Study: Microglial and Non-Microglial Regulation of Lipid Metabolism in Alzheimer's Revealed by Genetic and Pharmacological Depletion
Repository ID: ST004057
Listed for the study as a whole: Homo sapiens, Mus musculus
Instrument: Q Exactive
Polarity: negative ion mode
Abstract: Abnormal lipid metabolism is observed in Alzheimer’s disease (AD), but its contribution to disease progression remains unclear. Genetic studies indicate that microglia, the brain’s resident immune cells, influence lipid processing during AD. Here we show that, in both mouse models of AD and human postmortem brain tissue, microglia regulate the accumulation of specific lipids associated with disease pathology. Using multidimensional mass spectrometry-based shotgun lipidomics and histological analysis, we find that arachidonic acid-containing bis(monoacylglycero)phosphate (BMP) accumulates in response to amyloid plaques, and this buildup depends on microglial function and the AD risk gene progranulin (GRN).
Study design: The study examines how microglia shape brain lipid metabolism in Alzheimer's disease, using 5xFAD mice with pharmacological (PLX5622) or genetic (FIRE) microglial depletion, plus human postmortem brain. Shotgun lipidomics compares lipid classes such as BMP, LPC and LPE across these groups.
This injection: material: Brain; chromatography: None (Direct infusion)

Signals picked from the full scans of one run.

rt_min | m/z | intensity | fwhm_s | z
0.38 | 787.525 | 4.2e5 | 14 | 3
0.40 | 788.822 | 1.4e5 | 29 | -
0.41 | 756.660 | 1.1e5 | 29 | -
0.43 | 752.845 | 2.9e5 | 23 | -
0.43 | 722.831 | 1.3e5 | 25 | -
0.43 | 659.516 | 1.1e5 | 7 | -
0.44 | 986.833 | 5.9e6 | 31 | 1
0.44 | 952.831 | 3.7e6 | 28 | 1
0.44 | 886.840 | 3.3e6 | 29 | 1
0.44 | 786.847 | 2.2e6 | 26 | -
0.44 | 852.838 | 1.5e6 | 28 | 1
0.44 | 820.849 | 7.7e5 | 30 | 1
0.44 | 918.830 | 4.5e5 | 29 | 1
0.44 | 588.473 | 1.9e5 | 30 | -
0.44 | 716.593 | 1.6e5 | 24 | -
0.44 | 792.933 | 1.2e5 | 12 | -
0.44 | 730.609 | 1.0e5 | 13 | -
0.44 | 720.856 | 4.7e5 | 29 | -
0.44 | 572.478 | 1.7e5 | 44 | -
0.44 | 898.485 | 1.1e5 | 10 | -
0.44 | 574.457 | 1.0e5 | 16 | -
0.46 | 689.482 | 1.2e5 | 27 | -
0.46 | 868.946 | 1.1e5 | 13 | -
0.49 | 809.562 | 1.1e5 | 17 | -
0.49 | 685.587 | 1.0e5 | 26 | -
0.49 | 860.937 | 1.0e5 | 17 | -
0.50 | 713.618 | 1.3e5 | 17 | -
0.50 | 692.939 | 1.2e5 | 14 | -
0.51 | 859.520 | 1.7e5 | 39 | -
0.51 | 798.555 | 5.6e5 | 28 | -
0.51 | 718.533 | 1.5e5 | 24 | -
0.51 | 757.662 | 1.2e5 | 13 | -
0.51 | 769.498 | 1.2e5 | 54 | -
0.51 | 727.633 | 1.1e5 | 20 | -
0.51 | 755.665 | 1.1e5 | 17 | -
0.51 | 754.548 | 1.0e5 | 12 | -
0.52 | 744.624 | 1.6e5 | 34 | -
0.55 | 807.674 | 1.5e5 | 39 | -
0.58 | 822.557 | 2.4e5 | 7 | -
0.58 | 826.936 | 1.3e5 | 49 | -
0.58 | 709.453 | 1.3e5 | 17 | -
0.61 | 730.645 | 1.2e5 | 28 | -
0.62 | 715.563 | 1.0e5 | 4 | -
0.64 | 729.631 | 1.3e5 | 25 | -
0.64 | 700.597 | 1.5e5 | 32 | -
0.65 | 960.930 | 1.2e5 | 10 | -
0.65 | 820.602 | 1.0e5 | 14 | -
0.66 | 772.655 | 1.1e5 | 20 | -
0.67 | 784.692 | 1.1e5 | 9 | -
0.68 | 921.845 | 1.3e5 | 31 | -
0.68 | 892.643 | 1.1e5 | 8 | -
0.68 | 910.548 | 1.1e5 | 15 | -
0.70 | 768.513 | 1.7e5 | 5 | -
0.70 | 860.937 | 1.2e5 | 13 | -
0.71 | 728.628 | 1.3e5 | 38 | -
0.72 | 886.920 | 1.2e5 | 22 | -
0.73 | 701.600 | 1.3e5 | 27 | -
0.73 | 718.608 | 1.3e5 | 20 | -
0.73 | 758.676 | 1.1e5 | 26 | -
0.73 | 845.606 | 1.1e5 | 23 | -
0.74 | 910.460 | 1.0e5 | 5 | -
0.76 | 542.949 | 1.3e5 | 38 | -
0.77 | 609.946 | 1.6e5 | 28 | -
0.77 | 746.640 | 1.3e5 | 18 | -
0.78 | 509.953 | 1.5e5 | 10 | -
0.78 | 752.555 | 1.3e5 | 16 | -
0.78 | 903.601 | 1.0e5 | 8 | -
0.81 | 820.537 | 1.0e5 | 16 | -
0.84 | 592.946 | 1.5e5 | 54 | -
0.87 | 732.551 | 1.2e5 | 64 | -
0.87 | 776.495 | 1.2e5 | 12 | -
0.88 | 575.441 | 4.2e6 | 233 | -
0.88 | 823.577 | 2.1e6 | 233 | -
0.88 | 857.514 | 1.0e6 | 233 | -
0.88 | 773.528 | 4.8e5 | 233 | -
0.88 | 754.571 | 3.5e5 | 233 | -
0.88 | 845.543 | 1.3e5 | 24 | -
0.88 | 866.515 | 1.1e5 | 19 | -
0.88 | 845.606 | 1.1e5 | 75 | -
0.89 | 848.651 | 2.8e5 | 73 | -
0.89 | 822.557 | 2.1e5 | 16 | -
0.89 | 888.663 | 1.7e5 | 29 | -
0.89 | 908.637 | 1.2e5 | 7 | -
0.90 | 809.587 | 1.3e5 | 24 | -
0.92 | 734.530 | 1.6e5 | 127 | -
0.92 | 746.556 | 1.1e5 | 6 | -
0.92 | 842.524 | 5.0e5 | 81 | -
0.92 | 861.544 | 1.0e5 | 4 | -
0.94 | 798.555 | 6.7e5 | 10 | -
0.94 | 787.526 | 5.6e5 | 23 | -
0.94 | 873.593 | 1.2e5 | 10 | -
0.94 | 823.539 | 1.1e5 | 21 | -
0.94 | 747.432 | 1.0e5 | 26 | -
0.94 | 838.536 | 1.0e5 | 12 | -
0.94 | 856.513 | 1.0e5 | 8 | -
0.94 | 772.580 | 1.0e5 | 17 | -
1.02 | 920.842 | 6.8e5 | 218 | -
1.02 | 850.488 | 2.3e5 | 106 | -
1.02 | 720.936 | 1.4e5 | 29 | -
1.02 | 858.549 | 1.0e5 | 20 | -
1.03 | 740.496 | 1.9e5 | 34 | -
1.03 | 808.558 | 1.6e5 | 15 | -
1.03 | 820.539 | 1.1e5 | 17 | -
1.04 | 795.546 | 8.5e6 | 233 | -
1.04 | 687.476 | 3.0e6 | 233 | -
1.04 | 840.526 | 1.9e6 | 233 | -
1.04 | 766.512 | 8.3e5 | 233 | -
1.04 | 778.571 | 6.5e5 | 91 | -
1.04 | 882.526 | 4.4e5 | 41 | -
1.04 | 745.554 | 3.6e5 | 138 | -
1.04 | 739.506 | 2.6e5 | 155 | -
1.04 | 844.539 | 2.5e5 | 5 | -
1.04 | 746.428 | 2.2e5 | 23 | -
1.04 | 876.665 | 1.9e5 | 77 | -
1.04 | 851.609 | 1.6e5 | 6 | -
1.04 | 721.500 | 1.5e5 | 16 | -
1.04 | 783.528 | 1.4e5 | 34 | -
1.04 | 579.445 | 1.4e5 | 40 | -
1.04 | 944.507 | 1.3e5 | 6 | -
1.04 | 898.505 | 1.3e5 | 19 | -
1.04 | 821.465 | 1.3e5 | 49 | 1
1.04 | 856.496 | 1.2e5 | 31 | -
1.04 | 898.485 | 1.2e5 | 34 | -
1.04 | 824.527 | 1.1e5 | 6 | -
1.04 | 805.471 | 1.1e5 | 17 | -
1.04 | 886.920 | 1.1e5 | 40 | -
1.05 | 843.627 | 1.4e5 | 8 | -
1.05 | 942.922 | 1.0e5 | 17 | -
1.05 | 880.609 | 1.3e5 | 66 | -
1.05 | 818.578 | 1.1e5 | 23 | -
1.06 | 770.565 | 1.1e5 | 8 | -
1.07 | 708.434 | 9.8e6 | 233 | -
1.07 | 686.472 | 7.2e6 | 233 | -
1.07 | 778.510 | 5.9e6 | 233 | -
1.07 | 769.531 | 5.5e6 | 233 | -
1.07 | 822.574 | 4.4e6 | 233 | -
1.07 | 693.467 | 3.5e6 | 233 | -
1.07 | 797.543 | 2.7e6 | 233 | -
1.07 | 820.559 | 1.3e6 | 233 | 1
1.07 | 786.522 | 1.3e6 | 158 | 1
1.07 | 838.555 | 1.1e6 | 233 | -
1.07 | 849.637 | 1.0e6 | 233 | -
1.07 | 841.530 | 9.8e5 | 233 | -
1.07 | 524.275 | 9.1e5 | 234 | -
1.07 | 842.542 | 8.9e5 | 233 | -
1.07 | 778.556 | 8.3e5 | 233 | -
1.07 | 806.586 | 8.2e5 | 233 | -
1.07 | 776.555 | 4.6e5 | 20 | -
1.07 | 837.637 | 4.5e5 | 137 | -
1.07 | 866.542 | 3.8e5 | 65 | -
1.07 | 812.513 | 3.7e5 | 21 | -
1.07 | 789.521 | 3.4e5 | 42 | -
1.07 | 892.577 | 3.1e5 | 40 | -
1.07 | 768.512 | 2.6e5 | 4 | -
1.07 | 767.396 | 2.6e5 | 202 | -
1.07 | 661.531 | 2.5e5 | 59 | -
1.07 | 782.563 | 2.3e5 | 91 | 1
1.07 | 821.625 | 2.3e5 | 41 | -
1.07 | 865.498 | 2.1e5 | 14 | -
1.07 | 728.629 | 1.5e5 | 15 | -
1.07 | 752.556 | 1.5e5 | 38 | -
1.07 | 903.601 | 1.5e5 | 21 | -
1.07 | 872.633 | 1.4e5 | 13 | -
1.07 | 802.493 | 1.4e5 | 14 | -
1.07 | 932.491 | 1.3e5 | 4 | -
1.07 | 641.524 | 1.2e5 | 8 | -
1.07 | 642.942 | 1.1e5 | 20 | -
1.07 | 902.634 | 1.1e5 | 5 | -
1.07 | 877.668 | 1.1e5 | 5 | -
1.11 | 692.939 | 1.9e5 | 10 | -
1.11 | 509.953 | 1.7e5 | 26 | -
1.11 | 815.722 | 1.2e5 | 16 | -
1.11 | 876.482 | 1.1e5 | 5 | -
1.15 | 839.635 | 2.0e5 | 47 | -
1.15 | 700.597 | 1.2e5 | 24 | -
1.15 | 744.624 | 1.1e5 | 21 | -
1.16 | 746.557 | 1.2e5 | 16 | -
1.17 | 760.582 | 1.1e5 | 53 | -
1.18 | 860.937 | 1.1e5 | 28 | -
1.18 | 820.639 | 1.1e5 | 6 | -
1.18 | 879.497 | 1.1e5 | 29 | -
1.19 | 838.632 | 2.0e5 | 12 | -
1.21 | 794.598 | 1.7e5 | 36 | -
1.21 | 526.954 | 1.1e5 | 15 | -
1.21 | 976.924 | 1.0e5 | 4 | -
1.22 | 736.390 | 5.5e5 | 233 | -
1.22 | 682.587 | 3.5e5 | 232 | -
1.22 | 681.440 | 1.9e5 | 175 | -
1.22 | 858.654 | 1.2e5 | 73 | -
1.22 | 775.931 | 1.0e5 | 13 | -
1.22 | 830.624 | 1.0e5 | 14 | -
1.23 | 659.944 | 1.3e5 | 55 | -
1.23 | 721.500 | 1.2e5 | 13 | -
1.25 | 820.602 | 1.1e5 | 37 | -
1.25 | 834.575 | 1.1e5 | 44 | -
1.25 | 716.593 | 1.0e5 | 9 | -
1.26 | 819.627 | 3.8e5 | 159 | -
1.26 | 792.565 | 1.5e5 | 10 | -
1.26 | 531.302 | 1.3e5 | 116 | -
1.27 | 793.531 | 1.9e5 | 55 | -
1.28 | 838.536 | 1.1e5 | 15 | -
1.30 | 855.520 | 1.2e5 | 27 | -
1.31 | 659.517 | 1.3e5 | 42 | -
1.31 | 819.571 | 1.1e5 | 29 | -
1.31 | 802.494 | 1.0e5 | 10 | -
1.33 | 758.566 | 1.1e5 | 34 | -
1.33 | 876.932 | 1.0e5 | 19 | -
1.36 | 772.581 | 1.1e5 | 24 | -
1.38 | 845.543 | 1.3e5 | 65 | -
1.39 | 893.580 | 1.8e5 | 26 | -
1.39 | 792.933 | 1.1e5 | 10 | -
1.39 | 893.617 | 1.0e5 | 8 | -
1.40 | 776.554 | 3.1e5 | 8 | -
1.40 | 768.513 | 2.1e5 | 6 | -
1.40 | 609.946 | 1.2e5 | 23 | -
1.40 | 872.634 | 1.1e5 | 35 | -
1.43 | 893.486 | 4.4e5 | 193 | -
1.43 | 776.555 | 4.2e5 | 13 | -
1.43 | 702.541 | 1.1e5 | 69 | -
1.43 | 770.566 | 1.1e5 | 10 | -
1.43 | 822.478 | 1.1e5 | 4 | -
1.43 | 876.482 | 1.1e5 | 5 | -
1.44 | 788.540 | 3.5e6 | 233 | -
1.44 | 723.514 | 1.0e6 | 233 | -
1.44 | 763.506 | 9.4e5 | 233 | -
1.44 | 837.619 | 8.6e5 | 233 | -
1.44 | 828.483 | 4.2e5 | 192 | -
1.44 | 851.634 | 2.8e5 | 96 | -
1.44 | 822.558 | 2.5e5 | 14 | -
1.44 | 871.558 | 1.5e5 | 22 | -
1.44 | 718.528 | 1.4e5 | 41 | -
1.44 | 884.444 | 1.3e5 | 47 | -
1.44 | 630.537 | 1.1e5 | 47 | -
1.44 | 684.584 | 1.0e5 | 31 | -
1.44 | 847.502 | 1.0e5 | 21 | -
1.45 | 845.561 | 1.2e6 | 233 | -
1.45 | 768.563 | 7.0e5 | 233 | -
1.45 | 793.595 | 4.7e5 | 146 | -
1.45 | 695.473 | 3.2e5 | 233 | -
1.45 | 683.467 | 2.0e5 | 24 | -
1.45 | 822.537 | 1.9e5 | 10 | -
1.45 | 769.499 | 1.4e5 | 30 | -
1.45 | 760.483 | 1.3e5 | 51 | -
1.45 | 642.942 | 1.2e5 | 12 | -
1.45 | 810.597 | 1.2e5 | 6 | -
1.45 | 529.309 | 1.1e5 | 4 | -
1.45 | 641.525 | 1.1e5 | 17 | -
1.45 | 626.525 | 1.1e5 | 21 | -
1.46 | 798.555 | 6.6e5 | 35 | -
1.46 | 834.567 | 1.4e5 | 225 | -
1.46 | 834.575 | 1.2e5 | 7 | -
1.46 | 847.658 | 7.2e5 | 233 | -
1.46 | 763.548 | 4.3e5 | 233 | -
1.46 | 863.561 | 3.4e5 | 86 | -
1.46 | 816.608 | 3.2e5 | 95 | -
1.46 | 909.545 | 2.4e5 | 58 | -
1.46 | 918.592 | 1.7e5 | 73 | -
1.46 | 850.567 | 1.6e5 | 63 | -
1.46 | 602.516 | 1.5e5 | 59 | -
1.46 | 783.568 | 1.0e5 | 18 | -
1.47 | 846.498 | 2.0e5 | 90 | -
1.47 | 855.520 | 1.2e5 | 18 | -
1.48 | 908.636 | 1.8e5 | 16 | -
1.49 | 842.586 | 1.8e5 | 56 | -
1.49 | 809.587 | 1.3e5 | 41 | -
1.50 | 838.633 | 1.6e5 | 7 | -
1.50 | 800.562 | 1.3e5 | 91 | -
1.51 | 847.640 | 8.7e5 | 233 | -
1.51 | 782.525 | 2.3e5 | 170 | -
1.51 | 876.482 | 1.0e5 | 10 | -
1.52 | 794.543 | 1.8e7 | 233 | -
1.52 | 768.527 | 1.2e7 | 233 | -
1.52 | 722.449 | 4.8e6 | 233 | 1
1.52 | 709.437 | 3.8e6 | 233 | -
1.52 | 844.558 | 2.4e6 | 233 | -
1.52 | 771.527 | 1.7e6 | 233 | -
1.52 | 576.445 | 1.5e6 | 233 | -
1.52 | 787.526 | 5.5e5 | 21 | -
1.52 | 749.529 | 4.5e5 | 233 | -
1.52 | 729.559 | 4.3e5 | 233 | -
1.52 | 774.480 | 3.9e5 | 233 | -
1.52 | 767.516 | 3.6e5 | 187 | -
1.52 | 876.619 | 2.6e5 | 31 | -
1.52 | 851.608 | 1.4e5 | 12 | -
1.52 | 832.540 | 1.4e5 | 20 | -
1.52 | 776.477 | 1.3e5 | 39 | -
1.52 | 823.540 | 1.3e5 | 35 | -
1.52 | 809.562 | 1.3e5 | 7 | -
1.52 | 820.639 | 1.2e5 | 12 | -
1.52 | 848.562 | 1.1e5 | 9 | -
1.52 | 849.593 | 1.0e5 | 14 | -
1.53 | 904.513 | 1.4e5 | 13 | -
1.56 | 746.557 | 1.5e5 | 36 | -
1.56 | 903.520 | 1.1e5 | 3 | -
1.57 | 689.482 | 1.3e5 | 151 | -
1.57 | 851.493 | 1.2e5 | 108 | -
1.58 | 742.936 | 1.2e5 | 61 | -
1.59 | 859.520 | 1.6e5 | 51 | -
1.59 | 876.932 | 1.0e5 | 13 | -
1.60 | 856.533 | 1.1e5 | 18 | -
1.61 | 923.608 | 1.1e5 | 15 | -
1.62 | 788.518 | 6.1e5 | 233 | -
1.62 | 763.565 | 3.2e5 | 229 | -
1.63 | 866.652 | 2.5e5 | 106 | -
1.63 | 818.579 | 1.4e5 | 14 | -
1.64 | 848.651 | 3.2e5 | 29 | -
1.64 | 838.632 | 1.8e5 | 5 | -
1.64 | 832.517 | 1.6e5 | 6 | -
1.64 | 895.483 | 1.5e5 | 7 | -
1.64 | 912.456 | 1.5e5 | 125 | -
1.66 | 630.537 | 1.0e5 | 38 | -
1.66 | 837.472 | 1.0e5 | 12 | -
1.67 | 787.525 | 4.6e5 | 7 | -
1.67 | 802.494 | 1.2e5 | 12 | -
1.67 | 821.465 | 1.2e5 | 73 | -
1.67 | 812.533 | 4.3e5 | 169 | 1
1.67 | 776.555 | 3.4e5 | 17 | -
1.67 | 844.602 | 2.2e5 | 105 | -
1.67 | 874.485 | 1.6e5 | 64 | 1
1.67 | 942.922 | 1.1e5 | 26 | -
1.68 | 798.556 | 6.7e5 | 5 | -
1.68 | 880.532 | 3.4e5 | 193 | -
1.68 | 718.536 | 1.4e5 | 15 | -
1.68 | 838.537 | 1.0e5 | 9 | -
1.69 | 738.386 | 1.9e5 | 76 | -
1.70 | 526.954 | 1.0e5 | 8 | -
1.71 | 737.393 | 2.7e5 | 59 | -
1.71 | 822.557 | 2.2e5 | 10 | -
1.72 | 754.548 | 1.1e5 | 10 | -
1.72 | 681.500 | 1.0e5 | 4 | -
1.74 | 752.555 | 1.5e5 | 20 | -
1.74 | 827.490 | 3.5e5 | 230 | -
1.74 | 922.605 | 1.7e5 | 88 | -
1.74 | 832.498 | 1.6e5 | 40 | -
1.74 | 895.577 | 1.3e5 | 101 | -
1.75 | 779.575 | 4.0e5 | 153 | -
1.75 | 780.469 | 2.3e5 | 120 | -
1.75 | 545.318 | 1.4e5 | 85 | -
1.75 | 858.550 | 1.0e5 | 5 | -
1.77 | 958.917 | 1.0e5 | 20 | -
1.80 | 768.513 | 1.6e5 | 7 | -
1.81 | 814.719 | 1.9e5 | 19 | 1
1.81 | 776.546 | 2.2e5 | 6 | -
1.82 | 793.555 | 1.7e5 | 23 | -
1.82 | 856.496 | 1.3e5 | 25 | -
1.82 | 721.500 | 1.2e5 | 24 | -
1.82 | 730.562 | 1.1e5 | 16 | -
1.83 | 842.929 | 1.3e5 | 28 | -
1.87 | 754.512 | 1.3e5 | 79 | -
1.88 | 787.525 | 4.6e5 | 14 | -
1.88 | 769.498 | 1.4e5 | 17 | -
1.88 | 846.478 | 1.2e5 | 5 | -
1.88 | 923.608 | 1.1e5 | 24 | -
1.88 | 795.531 | 1.1e5 | 8 | -
1.88 | 795.592 | 1.0e5 | 4 | -
1.90 | 777.561 | 4.2e5 | 233 | -
1.90 | 782.405 | 1.2e5 | 3 | -
1.90 | 847.502 | 1.0e5 | 11 | -
1.92 | 848.562 | 1.1e5 | 17 | -
1.93 | 702.541 | 1.2e5 | 51 | -
1.93 | 641.524 | 1.1e5 | 23 | -
1.94 | 837.532 | 5.3e5 | 233 | -
1.95 | 679.435 | 4.0e6 | 233 | -
1.95 | 802.511 | 2.9e6 | 233 | -
1.95 | 710.430 | 2.7e6 | 233 | -
1.95 | 726.540 | 1.0e6 | 233 | -
1.95 | 762.561 | 6.7e5 | 233 | -
1.95 | 787.525 | 5.7e5 | 36 | -
1.95 | 850.632 | 4.0e5 | 127 | -
1.95 | 761.514 | 2.5e5 | 75 | -
1.95 | 878.493 | 2.1e5 | 43 | -
1.95 | 850.605 | 1.8e5 | 58 | 1
1.95 | 872.633 | 1.3e5 | 114 | -
1.95 | 760.581 | 1.2e5 | 28 | -
1.95 | 809.562 | 1.1e5 | 17 | -
1.95 | 872.516 | 1.1e5 | 10 | -
1.97 | 838.624 | 2.4e5 | 159 | -
1.97 | 886.441 | 1.1e5 | 14 | -
1.97 | 628.379 | 1.0e5 | 14 | -
1.98 | 747.432 | 1.3e5 | 74 | -
1.98 | 542.949 | 1.3e5 | 12 | -
1.99 | 881.536 | 2.1e5 | 39 | -
2.00 | 787.527 | 4.1e5 | 8 | -
2.00 | 876.583 | 1.6e5 | 44 | -
2.01 | 768.513 | 1.4e5 | 3 | -
2.02 | 830.624 | 1.2e5 | 71 | -
2.03 | 855.520 | 1.1e5 | 17 | -
2.04 | 910.460 | 1.9e5 | 17 | -
2.04 | 790.592 | 1.4e5 | 38 | -
2.05 | 694.471 | 1.3e6 | 233 | -
2.05 | 892.641 | 2.8e5 | 14 | -
2.05 | 830.482 | 1.5e5 | 65 | -
2.05 | 880.608 | 1.3e5 | 52 | -
2.05 | 732.551 | 1.2e5 | 48 | -
2.05 | 858.549 | 1.1e5 | 5 | -
2.06 | 849.496 | 3.8e5 | 199 | -
2.06 | 675.938 | 1.3e5 | 3 | -
2.07 | 808.583 | 2.6e5 | 30 | -
2.07 | 904.513 | 1.1e5 | 14 | -
2.07 | 726.942 | 1.0e5 | 22 | -
